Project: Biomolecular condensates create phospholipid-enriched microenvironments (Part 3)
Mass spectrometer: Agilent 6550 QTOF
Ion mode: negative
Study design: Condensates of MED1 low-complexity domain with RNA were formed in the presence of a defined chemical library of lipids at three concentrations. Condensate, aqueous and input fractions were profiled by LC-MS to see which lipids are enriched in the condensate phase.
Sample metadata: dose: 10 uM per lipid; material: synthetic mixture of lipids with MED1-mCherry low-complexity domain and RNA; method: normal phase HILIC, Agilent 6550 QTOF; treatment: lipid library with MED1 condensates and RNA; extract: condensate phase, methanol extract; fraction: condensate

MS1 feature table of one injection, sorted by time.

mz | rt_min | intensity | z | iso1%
144.994 | 18.49 | 1.6e4 | - | -
276.966 | 18.49 | 1.1e4 | - | -
371.868 | 18.49 | 5.9e3 | - | -
246.995 | 18.51 | 2.4e4 | - | -
157.001 | 18.51 | 2.0e4 | - | -
120.977 | 18.51 | 7.9e3 | - | -
224.948 | 18.51 | 7.6e3 | - | -
185.082 | 18.51 | 5.8e3 | - | -
354.945 | 18.51 | 5.7e3 | - | -
324.921 | 18.51 | 5.4e3 | - | -
194.940 | 18.51 | 5.3e3 | - | -
92.996 | 18.51 | 5.2e3 | - | -
117.020 | 18.53 | 2.5e4 | - | -
244.985 | 18.53 | 2.3e4 | - | -
103.004 | 18.53 | 1.8e4 | - | -
248.939 | 18.53 | 1.4e4 | - | -
306.962 | 18.53 | 1.1e4 | - | -
294.981 | 18.53 | 8.6e3 | - | -
358.994 | 18.53 | 7.5e3 | - | -
254.909 | 18.53 | 6.2e3 | - | -
272.992 | 18.53 | 5.4e3 | - | -
287.912 | 18.53 | 4.9e3 | - | -
168.989 | 18.54 | 1.8e4 | - | -
142.996 | 18.54 | 8.5e3 | - | -
255.963 | 18.54 | 6.3e3 | - | -
178.996 | 18.54 | 5.6e3 | - | -
300.968 | 18.54 | 5.5e3 | - | -
286.912 | 18.56 | 2.9e4 | - | -
370.868 | 18.56 | 2.1e4 | - | -
288.910 | 18.56 | 1.3e4 | - | -
276.991 | 18.56 | 1.3e4 | - | -
34.968 | 18.56 | 8.1e3 | - | -
352.859 | 18.56 | 6.6e3 | - | -
376.988 | 18.56 | 6.6e3 | - | -
346.037 | 18.56 | 6.5e3 | - | -
457.228 | 18.56 | 6.2e3 | - | -
73.030 | 18.56 | 5.3e3 | - | -
378.944 | 18.56 | 5.1e3 | - | -
347.010 | 18.56 | 4.7e3 | - | -
222.955 | 18.58 | 1.6e4 | - | -
349.061 | 18.58 | 1.3e4 | - | -
137.992 | 18.58 | 1.2e4 | - | -
155.948 | 18.58 | 1.2e4 | - | -
131.035 | 18.58 | 1.1e4 | - | -
306.908 | 18.58 | 8.3e3 | - | -
182.983 | 18.58 | 6.6e3 | - | -
531.979 | 18.58 | 6.0e3 | - | -
256.969 | 18.58 | 5.2e3 | - | -
277.181 | 18.58 | 4.7e3 | - | -
168.964 | 18.59 | 3.8e4 | - | -
210.932 | 18.59 | 3.0e4 | - | -
215.005 | 18.59 | 8.9e3 | - | -
214.969 | 18.59 | 7.1e3 | - | -
233.979 | 18.59 | 7.1e3 | - | -
185.155 | 18.59 | 6.8e3 | - | -
218.989 | 18.59 | 5.1e3 | - | -
175.956 | 18.59 | 4.9e3 | - | -
197.958 | 18.59 | 4.8e3 | - | -
327.081 | 18.61 | 3.1e4 | - | -
90.986 | 18.61 | 1.5e4 | - | -
118.993 | 18.61 | 1.0e4 | - | -
209.935 | 18.61 | 7.5e3 | - | -
171.102 | 18.61 | 7.4e3 | - | -
352.215 | 18.61 | 7.1e3 | - | -
285.991 | 18.61 | 5.9e3 | - | -
319.012 | 18.61 | 5.7e3 | - | -
312.081 | 18.61 | 4.2e3 | - | -
309.171 | 18.62 | 2.0e4 | - | -
136.992 | 18.62 | 1.7e4 | - | -
293.891 | 18.62 | 1.3e4 | - | -
116.928 | 18.62 | 1.2e4 | - | -
156.946 | 18.62 | 1.0e4 | - | -
268.985 | 18.62 | 7.3e3 | - | -
159.066 | 18.62 | 7.0e3 | - | -
308.998 | 18.62 | 7.0e3 | - | -
430.835 | 18.62 | 6.5e3 | - | -
230.989 | 18.62 | 6.0e3 | - | -
468.014 | 18.64 | 1.7e4 | - | -
202.990 | 18.64 | 1.2e4 | - | -
157.124 | 18.64 | 1.0e4 | - | -
152.007 | 18.64 | 9.9e3 | - | -
267.014 | 18.64 | 8.6e3 | - | -
326.992 | 18.64 | 8.5e3 | - | -
199.171 | 18.64 | 7.0e3 | - | -
171.016 | 18.64 | 6.1e3 | - | -
372.867 | 18.64 | 5.9e3 | - | -
337.051 | 18.64 | 5.5e3 | - | -
170.082 | 18.66 | 1.4e4 | - | -
226.991 | 18.66 | 1.3e4 | - | -
455.002 | 18.66 | 1.1e4 | - | -
379.252 | 18.66 | 9.6e3 | - | -
100.934 | 18.66 | 9.1e3 | - | -
161.021 | 18.66 | 8.6e3 | - | -
238.979 | 18.66 | 7.8e3 | - | -
351.221 | 18.66 | 6.7e3 | - | -
347.005 | 18.66 | 6.4e3 | - | -
311.902 | 18.68 | 1.0e4 | - | -
132.031 | 18.68 | 9.5e3 | - | -
302.930 | 18.68 | 7.7e3 | - | -
171.068 | 18.69 | 2.1e4 | - | -
260.956 | 18.69 | 1.6e4 | - | -
121.031 | 18.69 | 1.3e4 | - | -
130.993 | 18.69 | 1.1e4 | - | -
274.935 | 18.69 | 8.7e3 | - | -
414.885 | 18.69 | 8.4e3 | - | -
247.941 | 18.73 | 1.2e4 | - | -
272.088 | 18.73 | 1.1e4 | - | -
167.019 | 18.74 | 1.2e4 | - | -
42.999 | 18.76 | 1.4e4 | - | -
156.003 | 18.79 | 2.7e4 | - | -
417.072 | 18.79 | 1.3e4 | - | -
346.000 | 18.81 | 3.4e4 | - | -
319.115 | 18.81 | 2.8e4 | - | -
220.990 | 18.84 | 1.7e4 | - | -
234.923 | 18.99 | 2.3e4 | - | -
215.068 | 19.02 | 2.2e4 | - | -
261.073 | 19.07 | 2.9e4 | - | -
314.928 | 19.19 | 3.2e4 | - | -
212.972 | 19.24 | 2.5e4 | - | -
194.906 | 19.27 | 2.5e4 | - | -
198.955 | 19.29 | 2.3e4 | - | -
288.951 | 19.47 | 3.4e4 | - | -
314.928 | 19.72 | 2.2e4 | - | -
156.003 | 19.75 | 2.4e4 | - | -
369.060 | 19.82 | 3.1e4 | - | -
212.971 | 20.15 | 2.3e4 | - | -
174.956 | 20.26 | 2.4e4 | - | -
491.045 | 20.30 | 2.5e4 | - | -
473.034 | 20.38 | 3.3e4 | - | -
1034.990 | 20.81 | 2.9e4 | - | -
232.979 | 20.99 | 2.2e4 | - | -
1034.990 | 21.06 | 2.8e4 | - | -
156.003 | 21.16 | 2.6e4 | - | -
289.276 | 21.21 | 4.0e4 | - | -
1034.990 | 21.44 | 2.7e4 | - | -
491.045 | 21.47 | 2.2e4 | - | -
491.045 | 21.85 | 2.0e4 | - | -
123.013 | 21.90 | 2.0e4 | - | -
330.919 | 22.12 | 1.8e4 | - | -
76.970 | 22.15 | 2.0e4 | - | -
123.012 | 22.16 | 2.2e4 | - | -
289.951 | 22.51 | 1.7e4 | - | -
353.911 | 22.63 | 1.6e4 | - | -
455.889 | 22.71 | 1.6e4 | - | -
378.913 | 22.76 | 2.9e4 | - | -
558.862 | 22.81 | 1.4e4 | - | -
275.935 | 22.83 | 1.9e4 | - | -
318.889 | 22.83 | 1.5e4 | - | -
770.806 | 22.83 | 1.2e4 | - | -
442.871 | 22.84 | 2.9e4 | - | -
173.958 | 22.84 | 2.8e4 | - | -
500.888 | 22.84 | 2.0e4 | - | -
666.831 | 22.86 | 2.6e4 | - | -
427.883 | 22.86 | 1.4e4 | - | -
691.830 | 22.88 | 3.7e4 | - | -
383.904 | 22.88 | 1.7e4 | - | -
339.898 | 22.89 | 1.2e4 | - | -
591.852 | 22.89 | 1.2e4 | - | -
365.930 | 22.91 | 2.6e4 | - | -
795.804 | 22.91 | 1.9e4 | - | -
796.802 | 22.91 | 1.8e4 | - | -
557.864 | 22.91 | 9.9e3 | - | -
692.828 | 22.93 | 4.0e4 | - | -
665.834 | 22.93 | 2.1e4 | - | -
378.943 | 22.93 | 1.9e4 | - | -
647.825 | 22.93 | 1.8e4 | - | -
363.896 | 22.93 | 1.3e4 | - | -
553.360 | 22.93 | 1.0e4 | - | -
562.857 | 22.94 | 3.7e4 | - | -
187.974 | 22.94 | 2.1e4 | - | -
576.872 | 22.94 | 1.3e4 | - | -
709.835 | 22.94 | 1.2e4 | - | -
247.941 | 22.96 | 2.5e4 | - | -
648.822 | 22.96 | 2.2e4 | 1 | 55
294.890 | 22.96 | 1.9e4 | - | -
605.861 | 22.96 | 1.5e4 | - | -
546.847 | 22.96 | 1.3e4 | - | -
248.939 | 22.98 | 2.2e4 | - | -
545.847 | 22.98 | 2.2e4 | - | -
560.863 | 22.98 | 1.3e4 | - | -
575.873 | 22.98 | 9.0e3 | - | -
427.382 | 22.99 | 1.3e4 | - | -
449.386 | 22.99 | 1.2e4 | - | -
375.396 | 22.99 | 9.6e3 | - | -
397.916 | 22.99 | 8.5e3 | - | -
482.886 | 23.01 | 4.0e4 | - | -
273.937 | 23.01 | 3.9e4 | - | -
362.895 | 23.01 | 3.7e4 | - | -
274.935 | 23.01 | 3.5e4 | - | -
260.956 | 23.01 | 3.1e4 | - | -
590.852 | 23.01 | 2.8e4 | - | -
420.918 | 23.01 | 1.5e4 | - | -
606.862 | 23.01 | 1.4e4 | - | -
466.870 | 23.01 | 1.4e4 | - | -
425.911 | 23.01 | 1.1e4 | - | -
384.902 | 23.01 | 9.7e3 | - | -
569.848 | 23.01 | 9.5e3 | - | -
488.876 | 23.01 | 9.1e3 | - | -
428.381 | 23.01 | 8.6e3 | - | -
396.867 | 23.03 | 3.0e4 | - | -
